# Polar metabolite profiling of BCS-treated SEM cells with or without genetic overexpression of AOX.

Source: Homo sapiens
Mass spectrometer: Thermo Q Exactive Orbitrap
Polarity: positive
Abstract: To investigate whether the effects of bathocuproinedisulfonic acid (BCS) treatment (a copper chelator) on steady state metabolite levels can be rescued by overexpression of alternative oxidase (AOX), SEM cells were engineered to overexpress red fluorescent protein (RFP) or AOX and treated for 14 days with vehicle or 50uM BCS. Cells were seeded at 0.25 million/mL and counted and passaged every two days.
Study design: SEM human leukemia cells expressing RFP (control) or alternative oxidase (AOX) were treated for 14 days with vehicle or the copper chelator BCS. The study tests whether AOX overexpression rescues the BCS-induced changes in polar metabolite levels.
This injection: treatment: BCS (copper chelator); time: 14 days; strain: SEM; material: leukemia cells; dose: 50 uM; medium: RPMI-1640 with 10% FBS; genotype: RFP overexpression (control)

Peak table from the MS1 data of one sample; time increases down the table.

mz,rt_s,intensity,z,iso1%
364.201,752,4.0e4,-,-
148.060,754,3.6e5,-,-
159.040,754,1.5e5,-,-
289.065,754,9.9e4,-,-
706.075,754,9.7e4,-,-
364.144,754,7.4e4,-,-
346.045,754,6.5e4,-,-
88.039,754,6.4e4,-,-
70.065,754,5.2e4,-,-
539.162,754,4.6e4,-,-
245.076,754,4.5e4,-,-
136.039,754,4.3e4,-,-
369.086,754,3.5e4,-,-
351.149,755,2.8e5,1,11
115.086,755,2.1e5,-,-
350.055,755,1.7e5,-,-
288.081,755,1.5e5,-,-
438.180,755,1.3e5,-,-
611.173,755,1.2e5,1,42
218.987,755,5.8e4,-,-
409.154,755,4.0e4,-,-
270.071,755,4.0e4,-,-
464.078,755,3.9e4,-,-
621.563,755,3.8e4,-,-
306.077,755,3.4e4,-,-
830.751,757,3.8e4,-,-
402.085,759,5.5e4,-,-
135.101,760,4.8e5,-,-
239.128,760,6.0e4,-,-
407.040,760,3.7e4,-,-
212.149,760,3.6e4,-,-
453.953,762,6.7e4,-,-
369.247,765,1.2e5,-,-
407.983,765,9.7e4,-,-
536.005,765,6.0e4,-,-
412.926,765,3.8e4,-,-
830.670,765,3.7e4,-,-
424.100,766,9.9e4,-,-
164.128,771,3.6e4,-,-
261.993,772,7.6e4,-,-
